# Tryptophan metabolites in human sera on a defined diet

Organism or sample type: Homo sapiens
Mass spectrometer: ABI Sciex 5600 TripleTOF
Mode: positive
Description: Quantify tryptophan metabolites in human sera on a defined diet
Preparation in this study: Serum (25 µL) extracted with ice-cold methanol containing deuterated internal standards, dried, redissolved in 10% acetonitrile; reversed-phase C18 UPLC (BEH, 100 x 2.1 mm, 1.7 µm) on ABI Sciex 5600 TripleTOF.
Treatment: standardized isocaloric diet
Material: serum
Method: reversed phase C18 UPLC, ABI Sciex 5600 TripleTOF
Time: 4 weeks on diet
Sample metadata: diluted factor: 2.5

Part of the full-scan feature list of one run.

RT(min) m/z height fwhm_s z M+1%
1.69 185.208 1.4e2 9 - -
1.69 204.107 1.4e2 11 - -
1.69 113.142 1.3e2 23 - -
1.69 158.094 1.3e2 18 - -
1.69 239.116 1.2e2 11 - -
1.69 201.976 1.2e2 18 - -
1.69 160.149 1.0e2 14 - -
1.69 125.032 9.4e1 14 - -
1.69 135.128 9.2e1 39 - -
1.69 85.107 7.8e1 34 - -
1.69 115.084 6.8e1 14 - -
1.69 147.041 6.4e1 11 - -
1.69 114.138 5.7e1 16 - -
1.73 138.062 3.9e2 23 - -
1.73 136.052 2.9e2 12 - -
1.73 154.064 1.9e2 14 - -
1.73 123.062 1.1e2 16 - -
1.73 196.116 4.4e1 23 - -
1.73 100.047 2.9e1 30 - -
1.73 57.037 2.7e1 25 - -
1.73 73.070 2.0e1 18 - -
1.73 189.075 1.8e1 23 - -
1.77 149.037 6.0e2 9 - -
1.77 281.082 5.5e2 9 - -
1.77 148.946 4.0e2 28 - -
1.77 239.263 3.9e2 9 - -
1.77 100.084 3.5e2 14 - -
1.77 149.105 3.1e2 25 - -
1.77 384.340 3.0e2 9 - -
1.77 113.038 3.0e2 12 - -
1.77 173.096 2.5e2 12 - -
1.77 383.338 2.5e2 16 - -
1.77 194.136 2.5e2 14 - -
1.77 143.046 2.0e2 18 - -
1.77 372.145 1.9e2 30 - -
1.77 90.062 1.9e2 12 - -
1.77 87.050 1.9e2 12 - -
1.77 132.078 1.7e2 9 - -
1.77 116.080 1.6e2 18 - -
1.77 235.197 1.6e2 16 - -
1.77 112.086 1.5e2 14 - -
1.77 113.068 1.2e2 32 - -
1.77 181.138 1.0e2 9 - -
1.77 170.109 9.9e1 16 - -
1.77 142.064 9.0e1 14 - -
1.77 127.088 8.5e1 18 - -
1.77 71.090 8.5e1 14 - -
1.77 90.098 7.2e1 18 - -
1.77 133.077 5.8e1 14 - -
1.80 59.052 1.8e2 32 - -
1.80 155.195 1.4e2 25 - -
1.80 98.068 1.0e2 16 - -
1.80 175.064 6.4e1 11 - -
1.80 70.069 3.7e1 37 - -
1.80 56.014 3.0e1 39 - -
1.84 155.098 2.6e2 18 - -
1.84 128.078 2.1e2 12 - -
1.84 203.990 1.6e2 9 - -
1.84 133.040 1.5e2 12 - -
1.84 140.082 1.4e2 18 - -
1.84 115.049 1.4e2 16 - -
1.84 107.914 1.1e2 25 - -
1.84 108.053 1.1e2 18 - -
1.84 195.141 7.5e1 21 - -
1.84 81.039 5.4e1 30 - -
1.84 120.091 5.3e1 16 - -
1.88 160.111 8.7e1 32 - -
1.92 367.341 4.5e2 14 - -
1.92 109.074 1.8e2 16 - -
2.00 69.013 3.6e1 21 - -
2.00 131.093 3.4e1 16 - -
2.00 155.121 3.3e1 21 - -
2.03 352.350 4.4e2 9 - -
2.03 297.291 2.4e2 11 - -
2.03 131.941 2.1e2 16 - -
2.03 84.966 1.8e2 16 - -
2.03 279.122 1.7e2 14 - -
2.03 141.177 1.4e2 16 - -
2.03 129.030 1.4e2 18 - -
2.03 150.943 1.3e2 16 - -
2.03 135.938 1.1e2 48 - -
2.03 99.125 9.8e1 37 - -
2.03 137.935 9.1e1 16 - -
2.03 293.886 8.7e1 11 - -
2.03 226.934 8.5e1 11 - -
2.03 169.212 7.7e1 16 - -
2.03 133.114 7.5e1 14 - -
2.03 161.112 7.2e1 11 - -
2.03 121.112 6.5e1 16 - -
2.03 146.947 6.5e1 11 - -
2.03 125.997 6.0e1 11 - -
2.03 109.911 5.9e1 11 - -
2.03 137.144 5.6e1 18 - -
2.03 101.068 4.8e1 37 - -
2.03 139.089 4.5e1 32 - -
2.07 192.051 2.2e2 28 - -
2.07 133.941 2.2e2 37 - -
2.07 146.041 1.2e2 32 - -
2.07 176.946 7.8e1 18 - -
2.07 138.068 4.9e1 18 - -
2.07 147.127 4.7e1 18 - -
2.07 174.165 3.9e1 14 - -
2.07 90.910 3.8e1 23 - -
2.07 72.085 3.8e1 23 - -
2.07 147.041 3.7e1 18 - -
2.07 199.190 3.3e1 18 - -
2.07 100.052 2.6e1 21 - -
2.11 145.045 3.8e2 9 - -
2.11 126.065 2.0e2 9 - -
2.11 80.029 1.4e2 11 - -
2.11 172.149 1.0e2 21 - -
2.11 111.125 8.3e1 14 - -
2.11 69.037 4.9e1 41 - -
2.15 162.074 2.5e2 12 - -
2.15 183.070 2.1e2 12 - -
2.15 94.072 1.9e2 9 - -
2.15 146.073 1.3e2 18 - -
2.15 355.107 6.7e1 21 - -
2.19 180.120 1.3e2 14 - -
2.19 152.085 7.3e1 41 - -
2.19 76.044 2.8e1 30 - -
2.23 127.050 2.8e2 11 - -
2.23 171.097 1.6e2 21 - -
2.23 230.128 7.5e1 16 - -
2.26 203.992 3.9e2 9 - -
2.26 155.017 3.3e2 16 - -
2.26 173.096 3.1e2 11 - -
2.26 98.991 2.5e2 25 - -
2.26 190.011 2.2e2 14 - -
2.26 157.981 1.9e2 16 - -
2.26 175.994 1.9e2 16 - -
2.26 153.001 1.6e2 9 - -
2.26 215.038 1.1e2 44 - -
2.26 381.322 8.2e1 41 - -
2.26 270.307 7.5e1 51 - -
2.26 163.126 6.1e1 28 - -
2.26 159.129 5.3e1 37 - -
2.26 137.073 4.9e1 30 - -
2.26 116.984 4.5e1 21 - -
2.26 131.129 3.9e1 11 - -
2.30 225.281 3.9e2 14 - -
2.30 327.119 1.5e2 25 - -
2.30 126.970 1.4e2 23 - -
2.30 129.982 1.1e2 28 - -
2.30 206.108 8.4e1 11 - -
2.30 85.107 7.6e1 48 - -
2.30 186.131 6.9e1 7 - -
2.30 128.044 6.1e1 23 - -
2.30 185.111 5.7e1 11 - -
2.30 100.940 3.9e1 60 - -
2.34 91.061 6.3e2 9 - -
2.34 79.059 5.3e2 9 - -
2.34 77.044 4.9e2 14 - -
2.34 93.077 3.8e2 14 - -
2.34 175.024 3.3e2 9 - -
2.34 105.078 2.4e2 9 - -
2.34 271.291 9.5e1 18 - -
2.34 385.352 5.9e1 25 - -
2.34 123.128 5.8e1 48 - -
2.38 141.002 1.7e2 39 - -
2.38 117.968 1.2e2 21 - -
2.38 90.513 9.4e1 30 - -
2.38 202.128 9.3e1 14 - -
2.42 99.052 1.7e2 21 - -
2.42 113.068 1.2e2 9 - -
2.42 124.050 8.0e1 83 - -
2.42 88.082 6.1e1 18 - -
2.42 116.117 4.9e1 44 - -
2.46 86.102 2.3e2 12 - -
2.46 193.140 7.9e1 30 - -
2.46 146.072 3.8e1 23 - -
2.49 139.088 2.4e2 7 - -
2.49 126.979 1.6e2 12 - -
2.49 211.079 1.5e2 11 - -
2.49 155.098 9.6e1 12 - -
2.49 184.114 9.3e1 28 - -
2.49 127.085 8.9e1 25 - -
2.49 201.977 8.8e1 41 - -
2.49 132.078 7.4e1 11 - -
2.49 115.095 7.4e1 11 - -
2.49 102.021 6.6e1 28 - -
2.49 160.977 6.6e1 21 - -
2.49 185.000 6.5e1 34 - -
2.49 87.950 5.9e1 46 - -
2.49 70.070 5.2e1 23 - -
2.49 153.106 4.1e1 16 - -
2.49 83.066 4.0e1 11 - -
2.49 55.057 3.5e1 23 - -
2.53 353.357 6.4e2 16 - -
2.53 89.946 5.4e2 44 - -
2.53 216.056 4.4e2 7 - -
2.53 243.109 4.3e2 9 - -
2.53 113.973 3.7e2 44 - -
2.53 151.076 3.5e2 7 - -
2.53 143.972 3.4e2 46 - -
2.53 284.051 2.8e2 11 - -
2.53 99.977 2.7e2 21 - -
2.53 123.065 2.5e2 57 - -
2.53 351.343 2.4e2 11 - -
2.53 80.055 2.4e2 21 - -
